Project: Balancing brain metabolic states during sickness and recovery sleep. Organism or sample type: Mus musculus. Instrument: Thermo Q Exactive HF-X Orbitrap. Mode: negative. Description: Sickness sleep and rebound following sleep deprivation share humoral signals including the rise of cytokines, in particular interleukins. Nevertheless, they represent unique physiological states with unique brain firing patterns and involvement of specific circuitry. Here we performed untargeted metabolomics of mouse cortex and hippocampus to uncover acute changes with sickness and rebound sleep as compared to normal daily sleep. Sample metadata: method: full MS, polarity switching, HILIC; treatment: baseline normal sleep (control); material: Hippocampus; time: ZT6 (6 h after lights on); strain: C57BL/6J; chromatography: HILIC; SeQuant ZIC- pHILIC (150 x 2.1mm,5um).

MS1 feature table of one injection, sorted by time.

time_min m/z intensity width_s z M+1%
15.22 87.0451 3.3e6 9 - -
15.22 179.0560 8.5e5 187 - -
15.22 350.9087 3.7e5 35 - -
15.24 171.1391 1.7e6 24 - -
15.26 78.9590 3.7e6 5 - -
15.26 73.0294 1.9e6 8 - -
15.26 174.9747 9.4e5 6 - -
15.26 174.9366 5.9e5 11 - -
15.26 174.9649 3.0e5 28 - -
15.30 93.0345 4.0e6 12 - -
15.30 138.0196 3.8e6 12 - -
15.30 84.0090 1.9e6 12 - -
15.31 96.9695 2.2e6 18 - -
15.33 121.0294 4.1e6 10 - -
15.33 93.0013 9.2e5 11 - -
15.35 129.0921 2.6e6 9 - -
15.39 78.9590 3.8e6 23 - -
15.39 156.9426 3.3e5 30 - -
15.41 174.9522 1.3e6 44 - -
15.43 143.1076 3.4e6 24 - -
15.45 138.0195 3.5e6 5 - -
15.45 889.8044 2.9e5 102 - -
15.46 219.1753 3.1e6 27 - -
15.46 84.0090 1.6e6 7 - -
15.48 174.9436 2.9e5 35 - -
15.50 121.0294 4.3e6 12 - -
15.50 138.0195 3.9e6 6 - -
15.50 87.0451 3.2e6 21 - -
15.50 73.0294 2.2e6 5 - -
15.50 93.0012 8.4e5 6 - -
15.50 156.9297 3.0e5 6 - -
15.52 93.0345 4.1e6 9 - -
15.52 94.9902 2.8e6 9 - -
15.52 176.9607 1.9e6 28 - -
15.52 174.9742 8.3e5 5 - -
15.54 78.9588 3.7e6 5 - -
15.56 73.0294 1.9e6 7 - -
15.58 89.0243 1.2e6 18 - -
15.60 171.1390 1.7e6 10 - -
15.60 350.9093 3.3e5 32 - -
15.61 93.0345 4.0e6 27 - -
15.61 138.0195 3.8e6 11 - -
15.61 143.1076 3.3e6 62 - -
15.61 219.1753 3.0e6 57 - -
15.61 94.9903 2.8e6 38 - -
15.61 214.9366 1.1e6 7 - -
15.61 151.0400 7.4e5 312 - -
15.63 84.0090 1.6e6 8 - -
15.63 801.8227 3.5e5 50 - -
15.65 128.0352 4.4e6 8 - -
15.65 96.9695 2.2e6 65 - -
15.65 93.0012 9.0e5 11 - -
15.67 166.9936 1.3e6 87 - -
15.69 84.0090 1.5e6 35 - -
15.69 713.8405 3.1e5 17 - -
15.71 174.9755 8.6e5 14 - -
15.73 548.8666 3.9e6 9 1 3
15.73 724.8325 8.6e5 9 - -
15.73 100.9855 8.0e5 5 - -
15.73 572.8123 3.0e5 6 - -
15.75 129.0920 2.4e6 24 - -
15.75 174.9380 8.9e5 15 - -
15.75 746.8141 6.9e5 6 - -
15.75 647.8409 4.0e5 6 - -
15.75 735.8225 3.3e5 6 - -
15.75 636.8494 3.1e5 7 - -
15.76 570.8487 2.0e6 7 1 4
15.76 234.9234 8.8e5 183 - -
15.76 559.8580 2.9e5 6 - -
15.78 394.8843 3.6e6 7 1 2
15.78 100.9855 3.6e6 5 - -
15.78 258.9129 2.2e6 3 - -
15.78 592.8309 1.7e6 7 - -
15.78 162.9598 7.6e5 7 - -
15.78 768.7960 4.7e5 6 - -
15.78 790.7780 3.3e5 5 - -
15.80 416.8665 3.6e6 7 - -
15.80 614.8130 1.1e6 7 - -
15.80 636.7951 9.7e5 6 - -
15.80 188.9392 9.4e5 3 - -
15.80 174.9765 3.4e5 11 - -
15.82 144.9754 3.9e6 5 - -
15.82 122.9675 2.2e6 5 - -
15.82 438.8484 2.1e6 7 - -
15.82 427.8575 7.0e5 6 - -
15.82 537.8221 5.7e5 5 - -
15.82 680.7588 5.4e5 6 - -
15.82 548.8130 5.3e5 5 - -
15.82 559.8036 4.3e5 6 - -
15.82 328.8845 3.9e5 6 - -
15.82 317.8933 3.1e5 7 - -
15.84 258.9130 4.3e6 6 - -
15.84 460.8306 1.6e6 7 - -
15.84 166.9573 1.4e6 5 - -
15.84 392.8577 8.3e5 8 - -
15.84 291.8990 7.5e5 7 - -
15.84 535.7949 6.3e5 6 - -
15.84 471.8216 6.0e5 5 - -
15.84 500.8230 5.3e5 8 - -
15.84 478.8411 5.0e5 7 - -
15.84 544.8129 4.8e5 8 - -
15.84 359.8717 4.6e5 7 - -
15.84 570.7949 4.5e5 6 - -
15.84 581.7862 4.4e5 5 - -
15.84 482.8124 4.4e5 6 - -
15.84 339.8753 3.6e5 6 - -
15.84 423.8450 3.5e5 5 - -
15.84 592.7771 3.5e5 5 - -
15.84 702.7415 3.4e5 5 - -
15.84 302.8899 3.4e5 8 - -
15.84 603.7679 3.4e5 5 - -
15.86 324.8848 2.3e6 17 - -
15.86 335.8758 1.1e6 8 - -
15.86 116.9284 1.1e6 26 - -
15.86 467.8217 8.4e5 7 - -
15.86 456.8310 7.1e5 8 - -
15.86 403.8486 6.9e5 7 - -
15.86 566.7950 5.2e5 8 - -
15.86 588.7772 4.3e5 6 - -
15.86 524.8038 4.2e5 6 - -
15.86 412.8540 3.5e5 7 - -
15.86 610.7591 3.5e5 6 - -
15.88 364.8772 1.8e6 18 - -
15.88 346.8667 1.6e6 7 - -
15.88 399.8488 1.6e6 8 - -
15.88 472.8272 1.5e6 11 - -
15.88 388.8580 1.5e6 8 - -
15.88 96.9882 1.4e6 5 - -
15.88 298.9054 1.4e6 19 - -
15.88 531.7949 8.4e5 6 - -
15.88 584.7774 6.5e5 7 - -
15.88 520.8042 6.1e5 7 - -
15.88 414.8397 5.8e5 8 - -
15.88 478.8128 5.7e5 8 - -
15.88 194.9057 5.2e5 12 - -
15.88 604.7738 4.8e5 6 - -
15.88 637.7597 4.0e5 8 - -
15.88 573.7863 3.7e5 6 - -
15.88 551.7914 3.5e5 7 - -
15.88 599.7686 3.1e5 6 - -
15.88 441.8402 3.0e5 7 - -
15.90 452.8311 1.9e6 11 - -
15.90 419.8452 1.5e6 8 - -
15.90 505.8131 1.4e6 10 - -
15.90 558.7955 1.3e6 12 - -
15.90 525.8096 1.2e6 11 - -
15.90 366.8628 6.0e5 8 - -
15.90 657.7557 4.4e5 7 - -
15.90 578.7920 4.4e5 12 - -
15.90 642.7793 4.0e5 15 - -
15.90 690.7421 3.8e5 7 - -
15.90 743.7245 3.6e5 11 - -
15.90 706.7519 2.9e5 11 - -
15.91 115.0763 4.6e6 20 - -
15.91 157.1233 3.9e6 14 - -
15.91 340.8813 2.0e6 14 - -
15.91 430.8490 1.8e6 16 - -
15.91 470.8415 1.5e6 16 - -
15.91 536.8136 1.2e6 15 - -
15.91 664.7606 9.4e5 11 - -
15.91 611.7779 9.1e5 10 - -
15.91 631.7744 8.0e5 11 - -
15.91 600.7870 6.3e5 10 - -
15.91 717.7424 4.8e5 9 - -
15.91 684.7565 4.3e5 10 - -
15.91 342.8953 4.2e5 19 - -
15.91 678.0910 3.8e5 7 - -
15.91 427.3509 3.3e5 10 - -
15.91 629.4388 3.0e5 8 - -
15.93 426.8493 2.8e6 12 1 5
15.93 446.8457 2.7e6 12 1 5
15.93 521.8230 1.1e6 12 - -
15.93 647.4393 4.2e5 10 - -
15.93 612.1174 3.4e5 10 - -
15.93 823.7074 2.9e5 8 - -
15.95 552.8103 8.9e5 12 - -
15.95 287.8993 6.9e5 15 - -
15.95 718.0830 3.0e5 8 - -
15.97 393.8634 3.2e6 12 - -
15.97 138.0195 3.2e6 9 - -
15.97 373.8672 2.8e6 14 1 7
15.97 73.0294 1.8e6 11 - -
15.97 585.7963 1.4e6 12 1 14
15.97 638.7787 1.2e6 11 - -
15.97 272.9217 1.2e6 10 - -
15.97 605.7927 9.8e5 11 - -
15.97 691.7610 9.0e5 11 - -
15.97 658.7756 8.4e5 17 - -
15.97 744.7434 8.1e5 8 - -
15.97 711.7573 7.8e5 9 1 15
15.97 685.7755 7.2e5 10 - -
15.97 532.8139 6.2e5 12 - -
15.97 453.8499 5.6e5 11 - -
15.97 700.7615 5.1e5 8 - -
15.97 797.7260 4.6e5 8 - -
15.97 714.0922 4.3e5 6 - -
15.97 314.8999 4.3e5 12 - -
15.97 736.0835 4.1e5 7 - -
15.97 401.3696 4.0e5 11 - -
15.97 749.4141 3.7e5 6 - -
15.97 480.3334 3.0e5 11 - -
15.99 440.8603 3.4e6 11 1 5
15.99 612.7968 2.6e6 10 1 8
15.99 236.9311 2.5e6 21 - -
15.99 479.8316 2.4e6 11 1 6
15.99 506.8320 1.9e6 11 1 6
15.99 320.8852 1.3e6 14 - -
15.99 559.8144 1.1e6 10 - -
15.99 718.7620 1.1e6 8 - -
15.99 312.9142 1.1e6 11 - -
15.99 579.8107 1.0e6 10 - -
15.99 499.8279 9.7e5 11 - -
15.99 632.7933 9.5e5 8 - -
15.99 824.7265 9.2e5 8 - -
15.99 546.8249 8.2e5 10 - -
15.99 738.7583 6.0e5 8 - -
15.99 770.7256 5.7e5 11 - -
15.99 764.7393 5.3e5 9 - -
15.99 665.4400 5.3e5 7 3 180
15.99 771.4044 4.9e5 6 3 70
15.99 348.3873 4.8e5 9 2 64
15.99 202.9525 4.4e5 12 - -
15.99 627.7878 4.3e5 10 - -
15.99 753.4042 4.1e5 9 - -
15.99 368.3836 4.1e5 11 - -
15.99 630.1180 4.0e5 6 - -
15.99 526.8285 3.6e5 10 - -
15.99 484.8502 3.6e5 11 - -
15.99 930.6909 3.2e5 8 - -
16.01 140.9781 3.8e6 12 - -
16.01 96.9882 3.7e6 12 - -
16.01 206.9498 2.6e6 12 - -
16.01 145.9834 1.1e6 11 - -
16.01 678.7709 4.4e5 9 - -
16.01 356.9039 3.0e5 11 - -
16.03 218.9205 3.6e6 21 - -
16.03 280.9209 8.3e5 21 - -
16.03 699.7484 3.0e5 7 - -
16.05 204.9131 2.7e6 4 - -
16.05 80.0117 2.6e6 15 - -
16.05 129.0920 2.1e6 6 - -
16.05 408.8547 1.2e6 7 - -
16.05 124.0014 7.4e5 15 - -
16.05 593.7831 5.2e5 7 - -
16.05 646.7655 3.8e5 7 - -
16.05 302.9027 3.7e5 19 - -
16.05 620.7841 3.6e5 7 - -
16.05 666.7622 3.2e5 6 - -
16.05 507.8146 3.1e5 6 - -
16.05 560.7974 3.1e5 6 - -
16.05 640.7803 3.0e5 6 - -
16.05 587.7981 2.9e5 6 - -
16.06 182.9312 1.5e6 4 - -
16.06 355.8727 1.1e6 8 - -
16.06 375.8688 9.8e5 7 - -
16.06 93.0013 9.6e5 62 - -
16.06 434.8363 9.0e5 7 - -
16.06 401.8504 8.0e5 7 - -
16.06 381.8542 7.9e5 7 - -
16.06 487.8186 7.7e5 6 - -
16.06 454.8327 6.3e5 7 - -
16.06 628.7710 5.1e5 7 - -
16.06 460.8181 4.0e5 5 - -
16.06 513.8002 3.2e5 6 - -
16.06 529.8098 2.9e5 7 - -
16.08 138.9414 4.3e6 5 - -
16.08 416.8418 2.6e6 7 - -
16.08 456.8344 1.1e6 7 - -
16.08 442.8235 5.8e5 5 - -
16.08 522.8060 5.8e5 7 - -
16.08 409.8374 5.3e5 6 - -
16.08 495.8056 4.8e5 5 - -
16.08 552.7874 4.5e5 6 - -
16.08 480.8144 3.4e5 5 - -
16.08 574.7694 3.2e5 6 - -
16.08 601.7704 3.2e5 6 - -
16.08 407.8358 3.1e5 6 - -
16.08 174.9762 3.0e5 14 - -
16.08 396.8448 3.0e5 6 - -
16.08 427.8320 3.0e5 6 - -
16.08 389.8414 2.9e5 6 - -
16.10 310.8775 3.1e6 8 - -
16.10 350.8700 2.3e6 7 - -
16.10 446.8230 5.3e5 7 - -
16.10 424.8289 5.1e5 5 - -
16.10 363.8595 4.8e5 6 - -
16.10 486.8156 4.1e5 7 - -
16.10 284.8982 3.7e5 8 - -
16.10 314.8795 3.7e5 7 - -
16.12 178.9339 3.2e6 8 - -
16.12 432.8156 1.5e6 5 - -
16.12 366.8438 1.5e6 6 - -
16.12 472.8084 7.7e5 6 - -
16.12 380.8512 7.2e5 6 - -
16.12 340.8585 6.0e5 8 - -
16.12 462.7972 5.0e5 6 - -
16.12 538.7803 4.3e5 5 - -
16.12 288.8955 3.5e5 7 - -
16.12 484.7790 3.3e5 5 - -
16.14 78.9590 3.1e6 15 - -
16.14 326.8514 2.5e6 6 - -
16.14 274.8870 1.7e6 7 - -
16.14 448.7897 1.3e6 5 - -
16.14 200.9418 1.2e6 9 - -
16.14 382.8178 1.1e6 6 - -
16.14 396.8250 5.6e5 5 - -
16.14 488.7823 5.0e5 5 - -
16.14 296.8947 4.7e5 9 - -
16.14 478.7711 4.0e5 5 - -
16.14 252.9050 3.9e5 9 - -
16.14 504.7565 3.9e5 5 - -
16.14 328.8496 3.6e5 5 - -
16.14 500.7529 2.9e5 5 - -
16.16 260.8796 3.9e6 7 - -
16.16 93.0345 3.4e6 11 - -
16.16 342.8252 2.1e6 7 - -
16.16 234.8944 1.7e6 9 - -
16.16 464.7635 1.0e6 6 - -
16.16 156.9518 7.1e5 10 - -
16.16 161.9574 5.7e5 9 - -
16.16 412.7992 5.6e5 6 - -
16.16 262.8777 5.2e5 7 - -
16.16 140.9395 5.0e5 9 - -
16.16 344.8234 4.7e5 7 - -
16.16 356.8327 4.3e5 6 - -
16.16 304.8694 4.2e5 7 - -
16.16 184.9293 3.7e5 10 - -
16.16 586.7021 3.7e5 5 - -
16.16 384.8161 3.1e5 5 - -
16.16 334.8507 3.0e5 9 - -
16.18 290.8609 1.2e6 8 - -
16.18 398.7917 1.0e6 7 - -
16.18 494.7450 3.5e5 6 - -
16.18 520.7303 3.0e5 6 - -
16.20 358.7993 2.7e6 9 1 3
16.20 320.8433 1.1e6 9 - -
16.20 480.7376 8.0e5 6 - -
16.20 194.9079 7.6e5 9 - -
16.20 372.8065 6.5e5 7 - -
16.20 428.7729 5.5e5 7 - -
16.20 416.7638 4.9e5 10 - -
16.20 282.8875 4.3e5 7 - -
16.20 420.7997 3.7e5 9 - -
16.20 602.6765 3.0e5 5 - -
16.21 157.1233 4.2e6 9 - -
16.21 276.8535 4.0e6 9 1 2
16.21 414.7658 1.3e6 9 - -
16.21 496.7116 1.1e6 10 - -
16.21 498.7095 4.8e5 9 - -
16.21 552.6783 4.3e5 9 - -
16.21 596.6681 3.5e5 7 - -
16.21 510.7186 3.3e5 8 - -
16.21 548.6748 3.2e5 8 - -
16.23 199.9085 3.2e5 11 - -
16.25 121.0294 4.1e6 56 - -
16.25 73.0294 1.8e6 16 - -
16.25 74.9678 6.2e5 8 - -
16.25 634.6241 3.3e5 11 - -
16.25 218.9139 3.3e5 12 - -
16.25 160.9323 3.1e5 14 - -
16.27 138.0196 3.5e6 15 - -
16.27 78.9590 3.2e6 6 - -
16.27 216.9157 2.0e6 12 - -
16.27 134.0471 1.1e6 44 - -
16.27 141.9735 9.3e5 16 - -
16.27 254.8717 7.3e5 12 - -
16.27 474.7296 6.6e5 14 - -
16.27 172.9259 5.8e5 12 - -
16.27 300.8596 4.6e5 11 - -
16.27 650.5983 4.5e5 12 - -
16.27 360.8619 4.4e5 11 - -
16.27 296.8236 3.1e5 9 - -
16.29 115.0764 4.4e6 6 - -
16.29 157.1233 4.2e6 14 - -
16.29 260.9055 3.9e6 14 1 4
16.29 93.0345 3.6e6 8 - -
16.29 129.0920 2.5e6 9 - -
16.29 200.9033 1.9e6 14 - -
16.29 306.8348 1.9e6 19 - -
16.29 312.8688 1.7e6 21 - -
16.29 298.8614 1.7e6 12 - -
16.29 112.0515 1.7e6 57 - -
16.29 177.9313 1.6e6 11 - -
16.29 119.0015 7.5e5 15 - -
16.29 398.8177 6.8e5 11 - -
16.29 240.8573 4.4e5 12 - -
16.29 614.6401 4.3e5 8 - -
16.29 183.9652 4.1e5 16 - -
16.29 536.7300 4.0e5 12 - -
16.31 250.8684 3.7e6 21 - -
16.31 78.9589 3.1e6 8 - -
16.31 430.7395 2.6e6 12 1 4
16.31 512.6853 2.0e6 11 1 7
16.31 376.7713 2.0e6 11 - -
16.31 436.7736 1.5e6 11 1 8
16.31 171.1390 1.4e6 14 - -
16.31 350.8246 1.1e6 20 - -
16.31 612.6422 6.7e5 11 - -
16.31 74.9678 6.7e5 7 - -
16.31 210.8818 5.3e5 11 - -
